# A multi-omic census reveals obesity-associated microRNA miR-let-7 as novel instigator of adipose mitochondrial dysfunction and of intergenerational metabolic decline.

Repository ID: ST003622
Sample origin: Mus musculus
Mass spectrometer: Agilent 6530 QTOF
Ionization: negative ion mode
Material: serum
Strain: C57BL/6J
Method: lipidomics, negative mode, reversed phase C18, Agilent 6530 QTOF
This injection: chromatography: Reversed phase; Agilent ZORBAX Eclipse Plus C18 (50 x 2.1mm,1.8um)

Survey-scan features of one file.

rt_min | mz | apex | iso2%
11.58 | 198.031 | 1.1e3 | -
11.58 | 146.969 | 1.6e3 | -
11.58 | 949.004 | 1.2e3 | -
11.59 | 403.116 | 1.3e3 | -
11.59 | 381.167 | 1.3e3 | -
11.60 | 441.255 | 1.2e3 | -
11.60 | 431.332 | 1.1e3 | -
11.60 | 538.025 | 1.1e3 | -
11.61 | 307.998 | 1.5e3 | -
11.61 | 269.244 | 1.4e3 | -
11.61 | 182.990 | 1.3e3 | -
11.62 | 217.122 | 2.3e3 | -
11.62 | 711.016 | 1.2e3 | -
11.62 | 383.015 | 1.2e3 | -
11.63 | 155.001 | 2.8e3 | -
11.63 | 449.000 | 1.7e3 | -
11.63 | 454.120 | 1.2e3 | -
11.64 | 382.012 | 3.2e3 | -
11.64 | 155.028 | 1.9e3 | -
11.64 | 363.138 | 1.1e3 | -
11.65 | 553.033 | 1.6e3 | -
11.66 | 383.170 | 2.0e3 | -
11.66 | 225.996 | 1.5e3 | -
11.66 | 142.115 | 1.3e3 | -
11.66 | 294.183 | 1.2e3 | -
11.67 | 961.043 | 1.9e3 | -
11.67 | 449.007 | 1.8e3 | -
11.67 | 687.007 | 1.5e3 | -
11.67 | 629.017 | 1.2e3 | -
11.67 | 179.060 | 1.1e3 | -
11.67 | 100.999 | 2.5e3 | -
11.67 | 949.011 | 1.3e3 | -
11.67 | 958.974 | 1.3e3 | -
11.67 | 793.001 | 1.1e3 | -
11.68 | 520.968 | 1.9e3 | -
11.68 | 464.134 | 1.2e3 | -
11.69 | 356.965 | 1.6e3 | -
11.69 | 611.013 | 1.5e3 | -
11.69 | 192.960 | 1.3e3 | -
11.69 | 769.003 | 1.2e3 | -
11.69 | 1020.979 | 1.1e3 | -
11.70 | 469.275 | 1.2e3 | -
11.71 | 423.127 | 1.3e3 | -
11.72 | 240.097 | 2.0e3 | -
11.72 | 605.003 | 1.7e3 | -
11.72 | 288.015 | 2.9e3 | -
11.72 | 447.022 | 2.9e3 | -
11.72 | 529.014 | 1.7e3 | -
11.72 | 181.070 | 1.3e3 | -
11.73 | 732.993 | 1.2e3 | -
11.74 | 240.980 | 1.8e3 | -
11.74 | 212.098 | 1.1e3 | -
11.75 | 139.009 | 1.4e3 | -
11.75 | 171.097 | 1.1e3 | -
11.76 | 198.976 | 1.8e3 | -
11.76 | 551.216 | 1.5e3 | -
11.77 | 650.995 | 1.2e3 | -
11.77 | 523.001 | 1.6e3 | -
11.77 | 138.020 | 1.2e3 | -
11.77 | 219.010 | 1.1e3 | -
11.77 | 505.120 | 1.1e3 | -
11.78 | 159.077 | 2.6e3 | -
11.78 | 441.253 | 1.3e3 | -
11.79 | 101.003 | 2.3e3 | -
11.79 | 341.109 | 2.1e3 | -
11.79 | 693.012 | 1.2e3 | -
11.80 | 1060.988 | 1.1e3 | -
11.81 | 487.304 | 1.5e3 | -
11.82 | 440.998 | 1.9e3 | -
11.82 | 469.200 | 1.9e3 | -
11.82 | 382.132 | 1.7e3 | -
11.82 | 827.006 | 1.1e3 | -
11.82 | 100.999 | 2.1e3 | -
11.82 | 465.015 | 1.4e3 | -
11.82 | 367.024 | 1.1e3 | -
11.83 | 745.017 | 1.5e3 | -
11.83 | 489.288 | 1.2e3 | -
11.83 | 422.997 | 1.1e3 | -
11.85 | 217.121 | 2.3e3 | -
11.86 | 423.129 | 1.5e3 | -
11.86 | 478.994 | 1.3e3 | -
11.87 | 421.155 | 1.5e3 | -
11.87 | 629.018 | 1.4e3 | -
11.87 | 248.961 | 2.7e3 | -
11.87 | 529.008 | 1.7e3 | -
11.87 | 274.961 | 1.3e3 | -
11.87 | 233.029 | 1.2e3 | -
11.87 | 520.906 | 1.2e3 | -
11.87 | 792.860 | 1.1e3 | -
11.88 | 604.996 | 1.6e3 | -
11.88 | 337.230 | 1.4e3 | -
11.88 | 353.208 | 1.1e3 | -
11.88 | 486.992 | 1.1e3 | -
11.90 | 447.021 | 2.7e3 | -
11.90 | 389.027 | 1.8e3 | -
11.91 | 311.165 | 1.5e3 | -
11.91 | 499.037 | 2.0e3 | -
11.92 | 203.032 | 1.5e3 | -
11.92 | 464.135 | 1.4e3 | -
11.92 | 421.159 | 1.3e3 | -
11.92 | 102.934 | 1.2e3 | -
11.94 | 220.998 | 1.5e3 | -
11.95 | 531.005 | 1.7e3 | -
11.95 | 301.007 | 1.6e3 | -
11.95 | 693.015 | 1.4e3 | -
11.96 | 159.076 | 2.5e3 | -
11.96 | 469.201 | 2.0e3 | -
11.96 | 297.082 | 1.4e3 | -
11.96 | 478.988 | 1.5e3 | -
11.97 | 522.998 | 1.7e3 | -
11.97 | 146.972 | 1.2e3 | -
11.98 | 449.007 | 1.6e3 | -
11.99 | 155.001 | 3.0e3 | -
11.99 | 155.028 | 2.0e3 | -
11.99 | 423.127 | 1.5e3 | -
11.99 | 410.313 | 1.2e3 | -
12.01 | 383.173 | 2.4e3 | -
12.01 | 203.028 | 1.5e3 | -
12.01 | 531.010 | 1.5e3 | -
12.01 | 142.118 | 1.3e3 | -
12.01 | 808.979 | 1.1e3 | -
12.01 | 464.134 | 1.3e3 | -
12.01 | 271.086 | 1.3e3 | -
12.01 | 156.028 | 1.2e3 | -
12.02 | 793.012 | 1.2e3 | -
12.02 | 403.116 | 1.1e3 | -
12.03 | 101.002 | 2.4e3 | -
12.03 | 684.979 | 2.1e3 | -
12.03 | 381.226 | 1.2e3 | -
12.03 | 483.135 | 1.2e3 | -
12.03 | 373.199 | 1.1e3 | -
12.04 | 307.028 | 2.2e3 | -
12.04 | 777.013 | 1.7e3 | -
12.04 | 375.177 | 1.7e3 | -
12.04 | 219.007 | 1.2e3 | -
12.04 | 198.040 | 1.2e3 | -
12.05 | 353.204 | 1.5e3 | -
12.05 | 311.170 | 1.5e3 | -
12.05 | 469.279 | 1.2e3 | -
12.05 | 303.001 | 1.2e3 | -
12.05 | 814.993 | 1.2e3 | -
12.06 | 276.992 | 2.8e3 | -
12.06 | 341.110 | 2.1e3 | -
12.06 | 139.007 | 1.3e3 | -
12.06 | 340.130 | 1.1e3 | -
12.06 | 288.016 | 3.4e3 | -
12.06 | 383.012 | 1.3e3 | -
12.06 | 704.006 | 1.1e3 | -
12.07 | 238.997 | 1.6e3 | -
12.07 | 465.016 | 1.4e3 | -
12.07 | 636.014 | 1.4e3 | -
12.07 | 160.058 | 1.4e3 | -
12.08 | 449.013 | 1.8e3 | -
12.08 | 146.968 | 1.6e3 | -
12.08 | 212.097 | 1.2e3 | -
12.08 | 269.244 | 1.2e3 | -
12.08 | 921.030 | 1.1e3 | -
12.09 | 101.000 | 2.3e3 | -
12.09 | 449.004 | 2.0e3 | -
12.09 | 179.058 | 1.6e3 | -
12.09 | 620.022 | 1.1e3 | -
12.10 | 240.097 | 2.0e3 | -
12.10 | 745.021 | 1.5e3 | -
12.10 | 301.006 | 1.5e3 | -
12.11 | 551.217 | 1.7e3 | -
12.11 | 142.114 | 1.3e3 | -
12.12 | 523.002 | 1.9e3 | -
12.12 | 240.100 | 1.9e3 | -
12.12 | 352.212 | 1.5e3 | -
12.12 | 325.182 | 1.3e3 | -
12.12 | 415.305 | 1.2e3 | -
12.13 | 529.012 | 1.7e3 | -
12.13 | 650.991 | 1.2e3 | -
12.14 | 482.151 | 1.6e3 | -
12.14 | 179.057 | 1.4e3 | -
12.14 | 219.004 | 1.3e3 | -
12.14 | 192.957 | 1.1e3 | -
12.15 | 234.976 | 1.1e3 | -
12.15 | 403.119 | 1.1e3 | -
12.16 | 307.025 | 2.1e3 | -
12.16 | 302.999 | 1.3e3 | -
12.17 | 155.029 | 1.6e3 | -
12.18 | 560.991 | 1.5e3 | -
12.18 | 827.001 | 1.3e3 | -
12.18 | 212.098 | 1.1e3 | -
12.19 | 375.176 | 1.3e3 | -
12.19 | 146.972 | 1.2e3 | -
12.20 | 155.007 | 2.9e3 | -
12.20 | 373.202 | 1.1e3 | -
12.20 | 611.012 | 1.6e3 | -
12.20 | 319.230 | 1.5e3 | -
12.20 | 627.211 | 1.1e3 | -
12.21 | 113.071 | 2.9e3 | -
12.21 | 159.076 | 2.5e3 | -
12.21 | 195.082 | 1.2e3 | -
12.21 | 538.022 | 1.1e3 | -
12.22 | 478.994 | 1.5e3 | -
12.22 | 775.008 | 1.3e3 | -
12.23 | 225.995 | 1.6e3 | -
12.23 | 142.117 | 1.3e3 | -
